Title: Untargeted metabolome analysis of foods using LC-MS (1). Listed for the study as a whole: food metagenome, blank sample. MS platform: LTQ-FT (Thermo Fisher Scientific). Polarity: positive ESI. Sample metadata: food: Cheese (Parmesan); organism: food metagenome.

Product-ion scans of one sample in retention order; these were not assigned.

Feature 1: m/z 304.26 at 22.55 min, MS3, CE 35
<pre>
111.9880 3
139.9565 3
153.9137 3
156.9350 10
158.1000 4
175.0594 54
226.1875 5
241.3491 3
244.6395 12
245.3372 11
251.8463 5
268.2528 6
269.1633 18
270.1967 2
286.1564 69
287.2142 100
</pre>

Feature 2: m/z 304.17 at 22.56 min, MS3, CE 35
<pre>
116.0318 6
139.8929 5
157.0296 6
158.0363 11
175.1463 22
208.8836 3
226.1656 2
241.0735 4
245.1807 6
252.1389 8
269.3469 7
270.2950 4
286.2428 57
287.1355 100
288.1948 6
</pre>

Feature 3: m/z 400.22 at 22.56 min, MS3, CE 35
<pre>
241.2071 61
269.0868 92
286.5078 4
287.2375 100
338.3221 2
382.3029 10
383.3571 7
391.1377 5
</pre>

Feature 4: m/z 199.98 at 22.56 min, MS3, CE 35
<pre>
111.6722 2
129.0985 2
175.2112 2
177.0162 100
177.7180 4
181.7757 4
191.0933 23
</pre>

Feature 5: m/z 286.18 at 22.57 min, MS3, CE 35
<pre>
157.1052 9
208.1431 33
209.0968 9
226.2532 39
227.1703 63
234.1626 2
240.2708 4
244.2463 5
251.1732 23
268.6075 43
269.2682 100
</pre>

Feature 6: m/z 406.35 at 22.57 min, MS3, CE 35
<pre>
213.1573 3
214.7965 5
239.1836 12
240.1656 24
243.1451 4
257.0906 16
260.1703 93
261.1550 80
278.1201 100
353.2074 5
371.2935 16
388.2895 10
389.4215 15
</pre>

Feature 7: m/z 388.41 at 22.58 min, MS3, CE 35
<pre>
129.0740 22
147.0065 6
197.1873 52
224.8908 10
242.0664 100
370.3044 6
371.9892 20
</pre>

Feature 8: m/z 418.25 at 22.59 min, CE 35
<pre>
140.1677 4
157.0454 14
158.0488 4
175.1212 3
226.9932 8
241.2198 8
242.2885 5
243.2639 3
269.1301 13
270.1484 6
286.1612 38
287.2515 39
288.1556 13
304.2020 100
305.2232 60
359.0920 6
381.3846 5
382.3567 7
383.4072 4
399.3054 13
400.3264 80
401.3151 93
</pre>

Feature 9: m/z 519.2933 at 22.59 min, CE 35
<pre>
167.1486 9
197.0599 3
224.1278 3
226.1590 3
242.0577 34
243.0605 8
260.1431 92
261.0721 48
278.1819 89
316.1173 4
353.2105 3
369.2804 3
370.2668 100
382.3884 4
406.3829 11
411.1821 3
417.4757 5
429.2717 9
447.2327 4
484.3160 26
501.3682 13
502.3564 29
</pre>

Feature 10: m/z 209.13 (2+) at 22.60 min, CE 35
<pre>
85.9764 3
132.0440 6
177.0529 8
185.9997 29
190.9031 9
199.9870 100
286.2310 56
</pre>

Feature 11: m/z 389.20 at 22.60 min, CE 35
<pre>
129.9503 3
147.0155 14
353.2073 2
371.2054 100
</pre>

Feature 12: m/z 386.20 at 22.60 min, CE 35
<pre>
173.0588 100
185.9759 4
214.0048 8
239.1819 2
337.2848 3
342.2240 3
368.6888 3
374.0623 2
</pre>

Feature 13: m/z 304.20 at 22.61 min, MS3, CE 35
<pre>
115.9545 2
139.8516 3
157.1009 5
158.0205 3
175.1215 33
227.2755 2
234.1053 4
244.0287 3
245.1614 6
251.1669 3
252.0080 5
268.3121 7
269.2312 7
270.1654 4
286.1721 33
287.1166 100
</pre>

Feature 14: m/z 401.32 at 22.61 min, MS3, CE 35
<pre>
226.1150 10
227.6128 13
241.1879 46
242.1197 61
252.1741 5
253.0064 12
269.1329 46
270.2073 100
287.2484 47
288.2800 77
289.3538 3
384.3229 26
</pre>

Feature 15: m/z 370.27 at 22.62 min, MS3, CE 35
<pre>
194.2481 23
196.0373 5
222.1371 10
224.1051 100
240.1386 12
242.3225 61
268.2393 34
270.2982 4
285.2781 12
328.0717 11
335.4113 12
336.3690 5
352.3053 55
353.3658 22
</pre>

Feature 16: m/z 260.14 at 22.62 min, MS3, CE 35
<pre>
83.0764 12
128.9112 46
150.8927 4
165.8069 14
212.1339 9
214.0866 100
</pre>

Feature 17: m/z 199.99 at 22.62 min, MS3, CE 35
<pre>
157.2086 7
177.0514 100
181.0549 5
190.9893 13
</pre>

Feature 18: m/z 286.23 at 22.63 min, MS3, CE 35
<pre>
157.1334 2
208.1299 35
209.2263 4
226.0613 40
227.0779 59
244.0841 3
251.1560 17
268.2744 19
269.1610 100
269.8573 4
</pre>

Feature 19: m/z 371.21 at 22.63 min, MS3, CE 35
<pre>
129.9839 15
147.0175 100
224.9881 8
242.3114 2
353.2256 51
354.2445 6
</pre>

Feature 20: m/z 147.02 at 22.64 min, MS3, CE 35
<pre>
108.9925 3
129.9465 100
</pre>

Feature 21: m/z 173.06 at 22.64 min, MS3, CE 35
<pre>
69.9243 100
</pre>

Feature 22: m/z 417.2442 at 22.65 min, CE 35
<pre>
157.1138 13
175.1300 2
199.2157 3
227.1981 7
241.1769 9
243.1261 4
269.1530 14
286.1929 44
287.1962 20
304.2913 100
358.3066 7
381.3188 7
382.3477 2
399.4348 14
400.3328 96
</pre>

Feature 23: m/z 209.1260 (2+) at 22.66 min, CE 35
<pre>
85.9536 3
132.0586 6
177.1382 6
185.9934 28
190.9857 5
200.0883 100
286.2188 49
</pre>

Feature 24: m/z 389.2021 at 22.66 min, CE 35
<pre>
130.0266 2
147.0082 15
371.1718 100
</pre>

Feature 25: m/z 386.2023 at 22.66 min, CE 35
<pre>
173.0150 100
214.0293 3
342.1668 6
343.1209 3
370.7366 2
</pre>

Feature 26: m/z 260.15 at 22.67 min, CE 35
<pre>
85.9605 100
103.8914 34
115.1235 6
129.1172 43
133.0488 6
146.9220 6
150.0636 75
166.9701 5
187.9808 4
196.0915 51
197.2156 41
204.7985 2
215.0514 20
224.1099 3
225.0887 17
228.2844 44
230.1632 3
232.0381 8
236.1918 94
242.1521 99
243.0860 66
</pre>

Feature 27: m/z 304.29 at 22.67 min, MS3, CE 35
<pre>
115.3327 3
139.9171 6
157.0889 9
158.0148 9
172.0905 3
175.0395 54
197.8823 3
226.1420 7
244.2377 5
245.2376 11
252.0868 2
268.0718 11
269.0615 10
270.1382 3
286.1887 57
287.2650 100
</pre>

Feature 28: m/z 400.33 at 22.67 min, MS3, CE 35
<pre>
226.1360 4
241.1273 65
251.2092 2
252.2403 4
269.1988 55
287.2344 100
382.2620 4
383.3792 4
</pre>

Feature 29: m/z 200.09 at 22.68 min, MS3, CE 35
<pre>
112.0847 4
132.1747 4
177.1509 100
191.0938 13
191.8207 3
</pre>

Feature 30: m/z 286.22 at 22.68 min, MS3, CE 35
<pre>
208.1377 27
209.2076 8
226.1424 60
227.1789 66
244.1812 5
251.1268 27
252.1628 5
258.2277 3
268.4260 15
269.1620 100
</pre>

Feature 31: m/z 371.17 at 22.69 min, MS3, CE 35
<pre>
130.0284 16
147.0220 100
225.1227 7
353.1387 40
354.1656 22
</pre>

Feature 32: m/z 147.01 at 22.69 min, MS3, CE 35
<pre>
130.0200 100
</pre>

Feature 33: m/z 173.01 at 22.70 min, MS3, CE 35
<pre>
69.8826 100
</pre>

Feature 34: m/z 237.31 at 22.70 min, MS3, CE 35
<pre>
69.5901 3
145.8823 4
146.8621 5
194.7286 16
213.2486 100
213.8729 13
222.3537 4
228.7729 29
</pre>

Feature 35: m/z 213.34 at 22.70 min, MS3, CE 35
<pre>
83.8327 46
128.9988 34
146.0419 21
190.7170 34
204.4989 100
205.1810 100
</pre>

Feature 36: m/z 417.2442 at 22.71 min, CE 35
<pre>
157.0226 8
175.1417 2
227.0683 7
241.1125 10
243.1459 3
258.2982 2
268.1951 3
269.1540 13
286.2233 42
287.2563 14
304.2162 100
358.2878 5
381.2240 4
399.4348 10
400.2990 87
</pre>

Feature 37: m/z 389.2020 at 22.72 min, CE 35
<pre>
130.0246 3
146.9887 14
353.1493 4
371.1701 100
</pre>

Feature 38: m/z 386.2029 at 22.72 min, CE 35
<pre>
173.0643 100
214.0609 7
341.7424 4
373.8835 2
379.6629 5
</pre>

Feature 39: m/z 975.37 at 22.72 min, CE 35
<pre>
309.7742 16
491.2109 25
559.3754 44
672.6713 54
700.6671 100
770.4766 25
</pre>

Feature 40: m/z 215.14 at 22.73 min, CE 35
<pre>
71.9457 3
116.0328 100
197.0515 31
</pre>

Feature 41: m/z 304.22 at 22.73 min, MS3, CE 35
<pre>
111.8271 3
139.9860 4
157.1194 10
158.1100 5
175.0659 44
225.6943 2
226.3168 3
241.2977 3
244.1447 3
245.2191 8
252.1927 3
268.1060 6
269.2752 10
270.2095 6
286.2470 49
287.2720 100
</pre>

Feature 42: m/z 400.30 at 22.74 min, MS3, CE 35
<pre>
226.2193 4
241.1414 73
244.4182 4
252.1409 6
269.2188 52
287.1150 100
382.2384 7
383.3542 4
</pre>

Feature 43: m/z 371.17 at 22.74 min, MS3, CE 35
<pre>
130.0919 18
147.0248 100
353.2360 56
354.1730 5
</pre>

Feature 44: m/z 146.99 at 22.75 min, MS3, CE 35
<pre>
130.0024 100
</pre>

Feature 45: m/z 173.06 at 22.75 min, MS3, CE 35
<pre>
69.9692 100
</pre>

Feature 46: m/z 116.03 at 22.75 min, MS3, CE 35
<pre>
69.9396 100
</pre>

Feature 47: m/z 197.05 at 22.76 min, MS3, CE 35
<pre>
83.9805 4
85.9030 68
111.9409 26
151.1044 17
179.1249 100
180.1212 21
</pre>

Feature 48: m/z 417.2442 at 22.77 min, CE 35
<pre>
140.0360 2
157.0398 7
175.0753 4
227.0356 7
241.1909 10
243.1932 3
252.1556 2
269.2248 12
286.1831 36
287.2588 21
304.2147 100
358.4163 6
381.2873 9
399.4883 15
400.3684 94
</pre>

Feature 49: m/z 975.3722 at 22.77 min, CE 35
<pre>
682.0673 100
</pre>

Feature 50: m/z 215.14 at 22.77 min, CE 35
<pre>
116.0073 100
197.0939 19
</pre>

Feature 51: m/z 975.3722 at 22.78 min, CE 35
<pre>
496.7247 48
723.5678 100
833.6860 58
907.5469 22
958.6009 77
</pre>

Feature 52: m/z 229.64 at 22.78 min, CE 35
<pre>
113.9825 37
116.0635 12
157.1541 23
182.0621 13
183.1022 85
210.9974 100
220.7615 25
</pre>

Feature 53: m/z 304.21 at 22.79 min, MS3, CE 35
<pre>
112.1103 3
140.0595 5
157.0391 9
158.0554 7
175.0849 60
224.5479 2
244.4959 7
245.1793 15
252.0947 5
268.1302 2
269.2588 14
270.2042 10
286.2101 61
287.1922 100
</pre>

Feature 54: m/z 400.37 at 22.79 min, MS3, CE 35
<pre>
226.1304 3
241.0988 66
251.1705 3
252.2230 4
269.1521 52
287.2339 100
382.3401 10
383.2812 3
</pre>

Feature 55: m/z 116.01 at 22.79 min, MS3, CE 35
<pre>
70.0186 100
</pre>

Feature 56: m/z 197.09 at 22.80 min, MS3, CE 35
<pre>
84.0353 7
86.0209 100
94.9974 8
106.5684 3
111.8476 10
151.0139 10
179.2190 87
180.0699 22
</pre>

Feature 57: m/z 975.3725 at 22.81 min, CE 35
<pre>
612.1000 37
753.7116 100
</pre>

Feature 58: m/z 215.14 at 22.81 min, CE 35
<pre>
115.9401 100
197.0264 14
</pre>

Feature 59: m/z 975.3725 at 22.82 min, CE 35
<pre>
958.1867 100
</pre>

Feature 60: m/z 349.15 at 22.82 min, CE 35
<pre>
149.9394 11
200.1167 4
331.2345 100
332.1469 50
</pre>

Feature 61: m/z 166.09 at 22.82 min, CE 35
<pre>
119.9423 100
148.9349 10
</pre>

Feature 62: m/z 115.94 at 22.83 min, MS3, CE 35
<pre>
69.9295 100
82.8077 3
</pre>

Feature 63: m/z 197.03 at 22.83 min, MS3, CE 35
<pre>
83.9162 24
85.9919 100
178.9886 69
180.0355 58
</pre>
